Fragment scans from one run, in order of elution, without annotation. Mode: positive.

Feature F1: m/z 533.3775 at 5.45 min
|mass|norm. int.|
|:-:|:-:|
|95.087|179|
|119.083|143|
|123.084|138|
|135.120|311|
|137.133|446|
|138.139|143|
|153.129|999|
|154.130|242|
|161.134|762|
|162.135|350|
|163.146|245|
|171.137|886|
|179.144|449|
|181.158|261|

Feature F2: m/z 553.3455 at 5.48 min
|mass|norm. int.|
|:-:|:-:|
|135.114|170|
|211.131|654|
|212.138|294|
|227.015|147|
|237.162|142|
|268.188|142|
|271.143|175|
|286.187|208|
|335.037|161|
|357.192|999|
|358.202|440|
|407.280|715|
|408.289|384|
|409.288|705|

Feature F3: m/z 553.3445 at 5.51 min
|mass|norm. int.|
|:-:|:-:|
|85.032|86|
|211.129|374|
|212.132|109|
|219.127|99|
|268.181|93|
|357.192|683|
|358.185|230|
|407.282|999|
|408.281|246|
|409.287|335|
|443.058|93|
|509.077|89|
|535.337|112|
|539.978|86|

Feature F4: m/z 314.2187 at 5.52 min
|mass|norm. int.|
|:-:|:-:|
|146.063|999|
|147.058|333|
|159.082|289|
|162.054|289|
|172.079|631|
|175.065|701|
|176.071|465|
|186.054|903|
|188.073|946|
|199.064|526|
|200.118|394|
|214.107|342|
|310.176|307|
|312.201|403|

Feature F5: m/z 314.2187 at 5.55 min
|mass|norm. int.|
|:-:|:-:|
|146.058|247|
|147.068|369|
|172.079|339|
|174.053|204|
|175.063|999|
|176.059|141|
|186.059|533|
|188.068|621|
|197.082|136|
|201.084|155|
|202.093|189|
|203.082|160|
|216.086|116|
|312.225|267|

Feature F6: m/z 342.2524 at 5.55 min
|mass|norm. int.|
|:-:|:-:|
|91.053|215|
|146.070|202|
|153.125|196|
|158.070|366|
|159.069|281|
|172.074|307|
|173.075|242|
|175.067|999|
|186.060|215|
|188.071|313|
|198.094|294|
|212.113|353|
|217.043|235|
|340.246|535|

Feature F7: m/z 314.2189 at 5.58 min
|mass|norm. int.|
|:-:|:-:|
|120.059|187|
|163.053|281|
|175.063|999|
|186.054|828|
|188.068|320|
|198.089|219|
|200.073|172|
|202.083|406|
|203.095|195|
|207.038|234|
|210.242|250|
|227.092|273|
|249.872|297|
|312.208|195|

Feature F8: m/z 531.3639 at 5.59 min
|mass|norm. int.|
|:-:|:-:|
|81.071|98|
|95.084|214|
|111.118|96|
|119.085|98|
|135.117|545|
|137.135|427|
|153.129|999|
|161.133|464|
|162.136|115|
|171.139|635|
|172.140|100|
|179.143|432|
|180.147|120|
|181.153|113|

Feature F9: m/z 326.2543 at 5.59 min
|mass|norm. int.|
|:-:|:-:|
|120.045|275|
|129.034|248|
|159.071|650|
|160.074|389|
|168.080|228|
|172.071|342|
|175.051|241|
|184.077|999|
|185.086|623|
|186.089|503|
|186.221|214|
|190.038|389|
|209.753|282|
|230.127|235|

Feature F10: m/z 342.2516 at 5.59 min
|mass|norm. int.|
|:-:|:-:|
|133.069|689|
|146.070|879|
|158.062|999|
|172.079|689|
|174.058|809|
|175.064|758|
|185.074|603|
|188.068|793|
|189.085|930|
|214.092|724|
|242.154|654|
|254.172|620|
|340.242|964|
|340.401|585|

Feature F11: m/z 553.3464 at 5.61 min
|mass|norm. int.|
|:-:|:-:|
|171.141|96|
|210.095|106|
|211.134|685|
|239.171|120|
|313.098|145|
|357.191|827|
|385.225|101|
|407.282|452|
|408.276|155|
|409.298|184|
|410.293|204|
|451.243|108|
|465.260|137|
|553.340|999|

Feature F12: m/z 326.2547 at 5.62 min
|mass|norm. int.|
|:-:|:-:|
|127.044|225|
|128.052|239|
|159.069|999|
|172.074|549|
|173.084|486|
|184.074|591|
|184.208|246|
|185.087|718|
|186.094|450|
|190.034|457|
|198.091|352|
|200.109|317|
|248.112|239|
|300.210|267|

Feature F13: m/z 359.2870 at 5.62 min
|mass|norm. int.|
|:-:|:-:|
|83.051|117|
|93.074|132|
|97.064|163|
|107.088|183|
|109.100|249|
|111.080|88|
|115.077|73|
|135.118|309|
|136.121|157|
|153.129|999|
|154.134|77|
|162.062|126|
|171.143|309|
|175.068|77|

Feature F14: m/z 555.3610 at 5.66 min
|mass|norm. int.|
|:-:|:-:|
|187.062|257|
|211.133|820|
|212.135|159|
|239.166|337|
|286.183|196|
|313.105|219|
|357.190|868|
|358.196|209|
|385.224|483|
|407.280|175|
|409.291|999|
|410.298|243|
|535.337|284|
|553.343|341|

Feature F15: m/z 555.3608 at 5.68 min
|mass|norm. int.|
|:-:|:-:|
|187.054|118|
|211.131|803|
|239.167|387|
|257.173|133|
|286.178|120|
|313.100|319|
|357.192|866|
|358.189|188|
|385.219|188|
|409.292|999|
|410.305|459|
|437.214|128|
|465.257|173|
|553.343|216|

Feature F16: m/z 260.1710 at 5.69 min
|mass|norm. int.|
|:-:|:-:|
|146.055|174|
|147.066|174|
|175.065|999|
|176.065|123|
|177.064|123|
|186.056|342|
|188.076|230|
|190.085|180|
|214.123|135|
|258.192|163|

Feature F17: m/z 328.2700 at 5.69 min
|mass|norm. int.|
|:-:|:-:|
|159.073|214|
|160.071|36|
|172.075|180|
|173.078|91|
|182.100|40|
|184.077|130|
|185.083|291|
|198.090|38|
|200.109|42|
|227.101|39|
|259.936|47|
|263.132|42|
|316.324|40|
|326.249|999|

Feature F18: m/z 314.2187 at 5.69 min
|mass|norm. int.|
|:-:|:-:|
|144.013|82|
|146.065|98|
|158.094|73|
|159.078|68|
|175.067|385|
|186.059|178|
|188.070|324|
|189.085|117|
|199.064|77|
|201.075|98|
|296.203|117|
|296.335|101|
|312.204|152|
|314.215|999|

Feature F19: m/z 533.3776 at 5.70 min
|mass|norm. int.|
|:-:|:-:|
|69.071|58|
|97.061|60|
|111.078|163|
|115.079|83|
|121.101|118|
|123.118|70|
|135.118|314|
|153.128|971|
|163.148|767|
|164.151|81|
|171.141|400|
|181.160|999|
|182.164|73|
|199.171|644|

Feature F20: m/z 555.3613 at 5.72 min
|mass|norm. int.|
|:-:|:-:|
|169.048|207|
|186.090|83|
|187.059|111|
|211.134|386|
|239.162|152|
|313.105|189|
|357.191|776|
|359.200|89|
|385.229|557|
|409.292|999|
|410.293|147|
|411.305|100|
|537.358|85|
|553.345|140|

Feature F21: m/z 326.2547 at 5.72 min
|mass|norm. int.|
|:-:|:-:|
|152.141|49|
|159.069|186|
|160.072|83|
|168.076|66|
|172.080|154|
|175.068|52|
|183.068|92|
|184.081|192|
|185.086|140|
|186.082|52|
|190.024|88|
|199.109|51|
|255.129|66|
|326.252|999|

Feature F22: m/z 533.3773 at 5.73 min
|mass|norm. int.|
|:-:|:-:|
|95.086|85|
|111.085|73|
|125.099|74|
|135.116|255|
|153.130|664|
|154.133|88|
|163.151|697|
|171.140|284|
|181.161|999|
|182.162|92|
|199.169|373|
|200.172|83|
|217.184|82|
|531.383|66|

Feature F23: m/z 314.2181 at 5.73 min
|mass|norm. int.|
|:-:|:-:|
|130.065|130|
|133.055|184|
|147.077|170|
|172.079|152|
|174.058|130|
|175.063|999|
|186.058|228|
|188.072|278|
|197.055|134|
|214.086|134|
|228.102|148|
|272.202|264|
|273.235|157|
|312.208|197|

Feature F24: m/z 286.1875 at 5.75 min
|mass|norm. int.|
|:-:|:-:|
|130.061|59|
|132.079|63|
|146.058|229|
|175.065|902|
|183.068|86|
|186.056|999|
|187.058|119|
|188.070|186|
|196.072|57|
|200.072|160|
|201.084|88|
|203.095|131|
|214.086|66|
|284.334|100|

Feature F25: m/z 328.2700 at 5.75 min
|mass|norm. int.|
|:-:|:-:|
|146.049|157|
|159.068|706|
|160.080|320|
|172.076|603|
|173.086|293|
|174.073|163|
|178.143|228|
|184.077|907|
|185.082|244|
|186.085|293|
|190.032|174|
|214.123|195|
|249.026|217|
|326.244|999|

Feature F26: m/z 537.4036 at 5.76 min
|mass|norm. int.|
|:-:|:-:|
|135.115|800|
|136.119|236|
|153.127|999|
|154.129|805|
|163.151|324|
|171.142|462|
|172.139|379|
|181.151|213|
|182.163|509|
|199.174|416|
|200.174|236|
|201.179|250|
|249.147|194|
|312.841|185|

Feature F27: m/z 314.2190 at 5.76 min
|mass|norm. int.|
|:-:|:-:|
|132.049|83|
|146.066|214|
|160.072|77|
|174.054|132|
|175.064|351|
|176.073|150|
|188.070|341|
|200.071|137|
|201.078|77|
|224.105|88|
|231.124|83|
|270.157|103|
|312.196|106|
|314.215|999|

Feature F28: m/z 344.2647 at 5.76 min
|mass|norm. int.|
|:-:|:-:|
|128.052|62|
|158.054|64|
|159.067|196|
|160.066|97|
|172.079|185|
|184.096|67|
|188.069|129|
|189.084|67|
|202.097|62|
|202.161|88|
|272.161|91|
|326.246|79|
|342.241|489|
|344.261|999|

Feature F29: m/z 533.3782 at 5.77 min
|mass|norm. int.|
|:-:|:-:|
|81.070|53|
|109.098|88|
|111.114|83|
|115.076|77|
|121.104|57|
|135.117|143|
|139.111|57|
|153.129|609|
|163.150|718|
|171.140|280|
|181.159|999|
|182.166|62|
|199.171|416|
|200.178|98|

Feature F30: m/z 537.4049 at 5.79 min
|mass|norm. int.|
|:-:|:-:|
|107.084|112|
|135.114|155|
|153.131|406|
|154.130|274|
|163.151|373|
|164.152|203|
|165.151|110|
|171.138|187|
|172.148|106|
|181.158|999|
|182.163|527|
|200.175|145|
|201.175|100|
|270.195|193|

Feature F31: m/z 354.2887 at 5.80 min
|mass|norm. int.|
|:-:|:-:|
|156.974|171|
|159.071|120|
|172.075|999|
|173.083|329|
|184.084|221|
|186.085|202|
|200.108|221|
|238.134|133|
|242.154|152|
|284.216|139|
|326.239|133|
|352.263|594|

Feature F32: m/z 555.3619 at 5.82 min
|mass|norm. int.|
|:-:|:-:|
|159.065|35|
|169.048|159|
|187.059|130|
|211.133|624|
|212.138|66|
|239.164|124|
|269.183|43|
|340.189|36|
|357.191|575|
|358.193|99|
|385.219|176|
|386.227|77|
|409.295|999|
|410.300|128|

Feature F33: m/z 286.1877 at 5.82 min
|mass|norm. int.|
|:-:|:-:|
|119.083|59|
|146.061|161|
|147.063|62|
|174.053|74|
|175.062|999|
|176.069|93|
|186.056|716|
|187.051|65|
|188.072|353|
|189.074|82|
|198.085|145|
|200.073|138|
|202.091|155|
|214.086|77|

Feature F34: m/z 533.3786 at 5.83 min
|mass|norm. int.|
|:-:|:-:|
|95.086|112|
|97.099|85|
|107.087|100|
|135.117|443|
|136.119|86|
|153.129|999|
|154.130|149|
|163.149|957|
|164.155|111|
|171.140|494|
|181.160|960|
|182.160|161|
|199.173|455|
|200.175|65|

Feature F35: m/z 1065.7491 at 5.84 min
|mass|norm. int.|
|:-:|:-:|
|153.129|255|
|163.148|212|
|171.139|999|
|181.159|661|
|189.148|408|
|199.168|872|
|200.171|147|
|217.180|404|
|218.177|103|
|275.112|157|
|293.126|259|
|369.301|277|
|387.310|374|
|555.347|131|

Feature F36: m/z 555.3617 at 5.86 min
|mass|norm. int.|
|:-:|:-:|
|179.140|129|
|187.057|186|
|211.132|716|
|212.141|178|
|260.172|125|
|270.189|178|
|295.195|133|
|327.118|138|
|357.187|651|
|358.185|356|
|385.223|388|
|409.291|999|
|410.292|170|
|437.227|162|

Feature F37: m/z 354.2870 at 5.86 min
|mass|norm. int.|
|:-:|:-:|
|159.071|666|
|172.072|750|
|173.086|999|
|186.086|364|
|187.100|375|
|200.113|198|
|219.170|323|
|305.077|302|
|352.263|427|

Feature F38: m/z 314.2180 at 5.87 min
|mass|norm. int.|
|:-:|:-:|
|158.062|77|
|159.065|103|
|161.049|77|
|174.056|230|
|175.066|352|
|176.065|143|
|186.055|239|
|188.074|82|
|196.072|103|
|200.073|87|
|201.081|80|
|251.072|80|
|296.324|77|
|314.215|999|

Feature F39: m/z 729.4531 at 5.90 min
|mass|norm. int.|
|:-:|:-:|
|127.044|100|
|169.047|261|
|187.065|191|
|315.105|999|
|326.252|100|
|333.126|109|
|363.190|120|
|437.316|658|
|531.275|162|
|532.333|144|
|533.289|118|
|583.386|106|
|685.432|194|
|686.438|179|

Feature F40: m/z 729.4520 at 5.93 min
|mass|norm. int.|
|:-:|:-:|
|98.087|131|
|169.057|101|
|234.167|110|
|239.168|218|
|315.110|707|
|333.123|179|
|423.870|134|
|437.328|525|
|438.324|268|
|531.270|265|
|583.386|134|
|685.444|98|
|686.447|113|
|729.444|999|

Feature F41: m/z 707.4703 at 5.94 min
|mass|norm. int.|
|:-:|:-:|
|129.056|183|
|139.041|110|
|139.114|110|
|163.150|308|
|164.154|130|
|171.141|229|
|175.077|116|
|181.162|776|
|184.079|110|
|191.185|113|
|199.168|999|
|201.107|178|
|227.203|226|
|239.093|319|

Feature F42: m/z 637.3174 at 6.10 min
|mass|norm. int.|
|:-:|:-:|
|133.106|72|
|147.118|115|
|189.154|74|
|239.056|91|
|337.025|350|
|379.263|69|
|393.086|376|
|397.813|84|
|469.111|120|
|525.178|213|
|581.242|999|
|582.239|211|
|583.244|122|
|637.312|206|

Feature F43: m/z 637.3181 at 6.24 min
|mass|norm. int.|
|:-:|:-:|
|141.065|46|
|147.117|85|
|161.129|49|
|239.050|112|
|260.999|41|
|337.025|677|
|338.031|90|
|393.084|539|
|394.081|52|
|469.120|58|
|525.177|296|
|581.243|999|
|582.243|337|
|583.240|41|

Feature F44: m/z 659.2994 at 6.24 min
|mass|norm. int.|
|:-:|:-:|
|338.029|699|
|357.063|500|
|366.153|400|
|394.084|400|
|459.261|366|
|495.278|999|
|552.354|316|

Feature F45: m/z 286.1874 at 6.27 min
|mass|norm. int.|
|:-:|:-:|
|130.064|94|
|146.065|80|
|164.063|78|
|172.078|118|
|175.063|648|
|176.067|105|
|177.072|84|
|186.056|999|
|187.061|185|
|188.071|197|
|200.066|115|
|202.088|225|
|212.100|80|
|270.198|86|

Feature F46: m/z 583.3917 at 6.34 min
|mass|norm. int.|
|:-:|:-:|
|211.112|99|
|239.162|407|
|240.167|206|
|270.164|107|
|281.130|87|
|286.187|192|
|293.096|93|
|337.105|96|
|385.217|578|
|413.252|105|
|437.321|784|
|438.330|131|
|564.440|93|
|583.387|999|

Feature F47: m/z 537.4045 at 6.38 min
|mass|norm. int.|
|:-:|:-:|
|89.063|65|
|159.065|54|
|201.093|48|
|248.252|50|
|257.247|77|
|258.253|52|
|270.188|48|
|280.169|48|
|285.173|56|
|286.188|111|
|343.099|58|
|363.804|58|
|369.205|50|
|537.397|999|

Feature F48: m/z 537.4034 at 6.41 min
|mass|norm. int.|
|:-:|:-:|
|81.067|402|
|83.082|500|
|97.063|463|
|98.106|439|
|121.106|694|
|125.097|633|
|150.135|621|
|173.159|451|
|177.168|536|
|240.056|426|
|257.249|743|
|265.252|999|
|496.297|633|
|503.478|560|

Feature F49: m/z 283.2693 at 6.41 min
|mass|norm. int.|
|:-:|:-:|
|81.068|172|
|93.071|120|
|104.052|205|
|105.049|120|
|107.090|234|
|159.073|143|
|160.064|153|
|174.037|205|
|175.064|239|
|183.068|158|
|186.060|999|
|188.075|134|
|189.076|134|
|210.104|139|

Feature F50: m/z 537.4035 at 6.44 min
|mass|norm. int.|
|:-:|:-:|
|81.082|613|
|139.122|414|
|191.185|428|
|207.194|457|
|247.249|999|
|255.240|657|
|257.250|856|
|265.249|585|
|286.172|300|
|288.184|385|
|314.218|328|
|327.231|428|
|383.229|514|
|496.289|585|

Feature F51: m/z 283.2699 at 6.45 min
|mass|norm. int.|
|:-:|:-:|
|81.071|140|
|83.086|166|
|95.086|166|
|99.068|231|
|107.077|199|
|135.121|140|
|147.073|145|
|157.158|140|
|173.075|156|
|175.067|532|
|186.058|999|
|196.081|188|
|223.209|166|
|226.100|414|

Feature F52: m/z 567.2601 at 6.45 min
|mass|norm. int.|
|:-:|:-:|
|81.071|63|
|85.067|77|
|135.121|103|
|149.131|96|
|206.827|59|
|247.250|85|
|254.233|63|
|265.253|80|
|284.155|71|
|294.063|999|
|295.062|119|
|311.293|67|
|340.189|59|
|368.355|80|

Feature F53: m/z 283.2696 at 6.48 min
|mass|norm. int.|
|:-:|:-:|
|79.040|142|
|83.086|151|
|93.065|142|
|95.086|161|
|97.105|137|
|125.097|142|
|174.057|128|
|175.064|279|
|186.056|999|
|187.065|156|
|197.091|151|
|214.086|147|
|226.097|862|
|240.263|204|

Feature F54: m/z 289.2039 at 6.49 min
|mass|norm. int.|
|:-:|:-:|
|105.029|107|
|146.062|268|
|147.068|140|
|159.070|134|
|175.063|999|
|176.066|206|
|186.054|367|
|187.059|164|
|188.072|200|
|189.079|131|
|202.090|128|
|286.184|247|
|287.184|447|
|289.204|736|

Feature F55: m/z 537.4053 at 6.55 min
|mass|norm. int.|
|:-:|:-:|
|175.085|999|
|214.123|690|
|258.145|619|
|260.168|381|
|275.166|595|
|288.195|476|
|325.802|476|
|366.264|524|
|432.826|690|
|467.329|524|
|499.116|476|

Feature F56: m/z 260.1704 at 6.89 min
|mass|norm. int.|
|:-:|:-:|
|119.076|115|
|129.056|102|
|146.064|220|
|147.064|305|
|148.075|119|
|159.057|102|
|173.083|115|
|175.065|999|
|176.070|223|
|186.057|159|
|188.072|295|
|189.084|85|
|200.153|102|
|258.144|152|

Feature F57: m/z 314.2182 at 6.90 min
|mass|norm. int.|
|:-:|:-:|
|132.078|318|
|147.065|619|
|159.065|336|
|172.078|292|
|175.062|999|
|184.078|292|
|186.053|460|
|188.069|884|
|198.094|336|
|202.088|310|
|256.157|442|
|267.116|354|
|288.130|310|
|312.203|371|

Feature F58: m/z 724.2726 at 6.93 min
|mass|norm. int.|
|:-:|:-:|
|241.190|64|
|333.034|113|
|359.055|99|
|433.122|76|
|667.197|105|
|668.210|54|
|669.201|64|
|683.233|999|
|684.240|369|
|685.236|540|
|685.440|66|
|686.237|169|
|721.359|83|
|722.351|60|

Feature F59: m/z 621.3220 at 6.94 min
|mass|norm. int.|
|:-:|:-:|
|83.051|197|
|147.019|183|
|215.147|278|
|223.054|999|
|241.063|211|
|243.174|204|
|271.213|676|
|272.212|200|
|279.121|387|
|288.184|193|
|335.172|426|
|453.120|799|
|509.189|872|
|510.197|257|

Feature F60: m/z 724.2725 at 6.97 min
|mass|norm. int.|
|:-:|:-:|
|223.056|108|
|397.078|75|
|413.268|96|
|415.108|98|
|435.097|79|
|645.083|87|
|667.204|223|
|669.194|123|
|683.236|999|
|684.235|294|
|685.224|273|
|685.430|117|
|686.229|121|
|721.360|87|

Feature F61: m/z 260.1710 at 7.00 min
|mass|norm. int.|
|:-:|:-:|
|130.064|92|
|146.060|261|
|147.069|310|
|159.070|227|
|172.078|74|
|175.063|999|
|176.069|113|
|186.058|230|
|187.054|110|
|188.072|383|
|200.120|89|
|214.151|77|
|258.159|334|
|258.315|92|

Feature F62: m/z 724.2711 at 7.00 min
|mass|norm. int.|
|:-:|:-:|
|292.998|43|
|333.025|37|
|359.051|106|
|415.101|83|
|497.039|36|
|549.218|46|
|627.161|43|
|667.195|155|
|669.194|47|
|683.232|999|
|684.235|275|
|685.232|468|
|685.427|49|
|686.229|128|

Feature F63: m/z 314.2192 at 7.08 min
|mass|norm. int.|
|:-:|:-:|
|146.063|645|
|158.054|250|
|164.105|298|
|174.049|266|
|175.066|999|
|176.065|395|
|188.071|443|
|189.083|516|
|200.064|314|
|202.089|419|
|230.137|250|
|285.141|282|
|312.193|500|
|312.329|677|

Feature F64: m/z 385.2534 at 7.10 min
|mass|norm. int.|
|:-:|:-:|
|83.085|22|
|102.011|112|
|103.007|24|
|104.006|26|
|118.974|85|
|160.996|520|
|161.994|38|
|162.992|21|
|184.883|26|
|231.099|22|
|273.120|999|
|274.124|145|
|275.121|99|
|385.248|349|

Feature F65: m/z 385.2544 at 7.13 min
|mass|norm. int.|
|:-:|:-:|
|84.984|16|
|102.013|223|
|118.973|99|
|119.974|16|
|160.994|759|
|161.997|30|
|162.990|42|
|231.104|24|
|232.102|20|
|273.121|999|
|274.121|138|
|275.114|114|
|382.282|28|
|383.290|17|

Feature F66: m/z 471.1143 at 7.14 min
|mass|norm. int.|
|:-:|:-:|
|116.053|71|
|146.061|58|
|171.000|80|
|172.114|321|
|173.115|62|
|268.032|76|
|268.220|54|
|286.047|58|
|312.298|45|
|328.324|51|
|369.378|42|
|430.320|49|
|468.457|54|
|469.377|999|

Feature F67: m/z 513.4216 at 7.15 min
|mass|norm. int.|
|:-:|:-:|
|121.101|804|
|176.055|585|
|177.071|999|
|184.899|755|
|234.126|755|
|274.182|633|
|286.184|901|
|300.273|536|
|302.187|609|
|311.172|585|
|351.208|779|
|394.335|706|
|510.238|560|
|510.339|585|

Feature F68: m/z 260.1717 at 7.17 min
|mass|norm. int.|
|:-:|:-:|
|111.037|101|
|130.066|113|
|146.062|97|
|147.070|169|
|159.069|104|
|160.063|82|
|162.053|72|
|169.089|75|
|174.048|82|
|175.062|999|
|177.072|70|
|186.061|241|
|188.074|292|
|200.069|113|

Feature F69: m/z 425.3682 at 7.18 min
|mass|norm. int.|
|:-:|:-:|
|172.086|490|
|188.164|509|
|224.046|392|
|227.071|451|
|260.161|979|
|324.307|705|
|423.323|999|
|423.421|490|

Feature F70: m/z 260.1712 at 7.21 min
|mass|norm. int.|
|:-:|:-:|
|144.036|91|
|146.064|184|
|147.070|118|
|159.069|73|
|161.041|76|
|175.065|999|
|176.073|65|
|186.062|128|
|187.053|60|
|188.068|181|
|189.076|96|
|200.109|68|
|202.092|83|
|258.157|118|

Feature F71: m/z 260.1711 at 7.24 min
|mass|norm. int.|
|:-:|:-:|
|105.075|125|
|146.064|427|
|147.067|321|
|158.057|125|
|159.068|200|
|163.069|133|
|175.064|999|
|176.072|223|
|186.058|259|
|188.073|161|
|189.080|137|
|200.109|137|
|214.086|141|
|258.150|231|

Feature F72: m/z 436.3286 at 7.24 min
|mass|norm. int.|
|:-:|:-:|
|191.114|336|
|313.258|182|
|351.222|227|
|355.103|218|
|363.245|173|
|366.244|282|
|368.035|236|
|379.172|191|
|380.259|999|
|381.238|191|
|405.299|254|
|406.267|272|
|420.268|336|
|421.293|218|

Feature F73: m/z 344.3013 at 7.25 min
|mass|norm. int.|
|:-:|:-:|
|158.080|56|
|188.069|43|
|228.120|29|
|240.231|48|
|245.183|27|
|258.192|39|
|287.222|48|
|315.258|30|
|328.262|160|
|329.268|70|
|330.281|47|
|341.286|27|
|342.259|81|
|344.297|999|

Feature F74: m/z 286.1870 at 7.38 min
|mass|norm. int.|
|:-:|:-:|
|117.060|82|
|142.068|70|
|146.064|264|
|174.052|88|
|175.063|869|
|186.053|999|
|187.059|216|
|188.067|91|
|189.066|97|
|199.099|73|
|201.082|134|
|202.078|112|
|228.100|82|
|284.328|79|

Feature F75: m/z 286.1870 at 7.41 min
|mass|norm. int.|
|:-:|:-:|
|146.056|185|
|162.062|134|
|174.058|216|
|175.065|999|
|176.073|121|
|186.058|967|
|188.078|185|
|199.064|261|
|200.075|159|
|255.159|159|
|268.264|165|

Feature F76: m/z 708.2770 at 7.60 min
|mass|norm. int.|
|:-:|:-:|
|299.021|165|
|359.042|63|
|383.078|75|
|385.085|106|
|405.004|75|
|433.119|114|
|463.081|71|
|651.202|239|
|653.210|97|
|667.242|999|
|668.250|292|
|669.235|455|
|670.235|119|
|685.248|67|

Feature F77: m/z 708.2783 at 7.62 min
|mass|norm. int.|
|:-:|:-:|
|223.051|91|
|265.109|101|
|299.021|97|
|333.039|101|
|335.064|85|
|415.113|115|
|433.114|194|
|651.206|257|
|667.232|999|
|668.242|441|
|669.229|585|
|670.224|162|
|671.226|154|
|685.256|99|

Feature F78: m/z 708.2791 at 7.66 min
|mass|norm. int.|
|:-:|:-:|
|281.042|101|
|333.042|183|
|383.081|155|
|386.089|132|
|401.092|128|
|417.118|175|
|423.001|117|
|433.115|152|
|534.212|117|
|613.138|128|
|653.206|120|
|667.231|999|
|668.235|443|
|669.223|327|

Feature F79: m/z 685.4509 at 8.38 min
|mass|norm. int.|
|:-:|:-:|
|147.104|458|
|373.459|430|
|440.212|430|
|441.224|500|
|497.272|735|
|498.285|430|
|514.541|430|
|552.330|458|
|578.804|652|
|609.250|458|
|609.387|999|
|623.730|458|
|676.438|485|
|683.385|388|

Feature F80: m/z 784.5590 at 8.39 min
|mass|norm. int.|
|:-:|:-:|
|122.097|999|
|123.102|133|
|124.090|134|
|125.097|16|
|201.156|32|
|221.137|19|
|327.092|15|
|439.209|45|
|440.230|18|
|551.291|20|
|607.404|37|
|649.460|16|
|663.475|16|
|664.457|16|

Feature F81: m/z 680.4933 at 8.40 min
|mass|norm. int.|
|:-:|:-:|
|231.124|91|
|307.118|103|
|383.139|216|
|439.203|471|
|440.207|107|
|495.267|999|
|496.265|267|
|551.328|760|
|552.330|247|
|607.388|588|
|608.396|229|
|609.382|85|
|663.456|305|
|664.451|131|

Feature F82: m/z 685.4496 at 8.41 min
|mass|norm. int.|
|:-:|:-:|
|383.139|999|
|384.149|647|
|385.160|573|
|438.933|426|
|440.205|896|
|441.195|485|
|497.276|411|
|545.885|529|
|551.335|705|
|552.307|602|
|554.296|558|
|640.426|470|
|664.460|529|

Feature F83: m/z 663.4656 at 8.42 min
|mass|norm. int.|
|:-:|:-:|
|147.119|56|
|307.106|97|
|327.070|86|
|328.071|61|
|383.140|330|
|439.200|797|
|440.212|89|
|495.270|999|
|496.261|223|
|551.328|726|
|552.333|289|
|607.387|219|
|608.393|217|
|661.438|77|

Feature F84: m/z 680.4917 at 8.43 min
|mass|norm. int.|
|:-:|:-:|
|383.134|199|
|439.206|718|
|440.212|175|
|494.284|63|
|495.267|999|
|496.269|390|
|551.324|995|
|552.331|476|
|607.394|927|
|608.386|369|
|609.413|118|
|663.462|369|
|664.459|177|
|665.460|135|

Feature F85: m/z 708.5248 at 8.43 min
|mass|norm. int.|
|:-:|:-:|
|383.142|221|
|439.197|591|
|440.201|259|
|441.192|83|
|495.262|999|
|496.256|204|
|537.400|76|
|551.327|662|
|552.318|93|
|607.393|738|
|608.395|223|
|663.449|221|
|664.458|195|
|705.521|102|

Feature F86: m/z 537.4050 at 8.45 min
|mass|norm. int.|
|:-:|:-:|
|145.008|692|
|369.208|589|
|511.883|999|

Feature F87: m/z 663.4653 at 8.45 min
|mass|norm. int.|
|:-:|:-:|
|251.048|96|
|307.106|120|
|327.079|136|
|383.139|317|
|384.145|122|
|439.204|473|
|440.198|54|
|495.263|999|
|496.261|248|
|551.327|580|
|552.345|99|
|553.343|69|
|607.390|222|
|608.398|194|

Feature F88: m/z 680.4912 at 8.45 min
|mass|norm. int.|
|:-:|:-:|
|327.078|67|
|383.144|234|
|439.200|646|
|440.207|177|
|441.216|52|
|495.266|999|
|496.265|347|
|551.327|819|
|552.333|247|
|553.325|112|
|607.390|898|
|608.391|435|
|663.453|277|
|664.462|139|

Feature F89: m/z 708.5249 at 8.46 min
|mass|norm. int.|
|:-:|:-:|
|374.802|61|
|383.155|79|
|439.196|143|
|495.264|999|
|496.268|182|
|508.945|59|
|551.328|405|
|552.333|82|
|553.339|61|
|607.384|462|
|608.389|252|
|609.394|145|
|663.449|414|
|664.454|149|

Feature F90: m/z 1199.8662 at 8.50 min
|mass|norm. int.|
|:-:|:-:|
|537.396|999|
|538.398|316|
|539.394|69|
|540.400|10|
|664.457|14|
|685.435|173|
|686.439|80|
|687.440|15|

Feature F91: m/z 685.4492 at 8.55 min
|mass|norm. int.|
|:-:|:-:|
|87.041|578|
|214.150|447|
|260.161|447|
|302.222|460|
|384.147|329|
|402.275|447|
|439.211|381|
|440.207|420|
|495.260|578|
|496.263|999|
|551.330|604|
|552.321|394|
|590.035|355|
|610.082|329|

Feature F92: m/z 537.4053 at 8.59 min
|mass|norm. int.|
|:-:|:-:|
|143.012|565|
|203.059|275|
|231.095|420|
|264.218|434|
|270.188|275|
|369.202|999|
|414.681|521|
|519.381|492|
|526.538|304|
|534.819|289|
|535.503|232|

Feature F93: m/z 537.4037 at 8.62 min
|mass|norm. int.|
|:-:|:-:|
|346.817|656|
|364.936|999|
|369.198|799|

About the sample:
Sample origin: Pseudomonas aeruginosa
Mass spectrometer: microTOF LC
Run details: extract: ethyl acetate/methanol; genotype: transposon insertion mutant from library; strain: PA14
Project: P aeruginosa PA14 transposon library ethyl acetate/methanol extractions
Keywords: proteomics
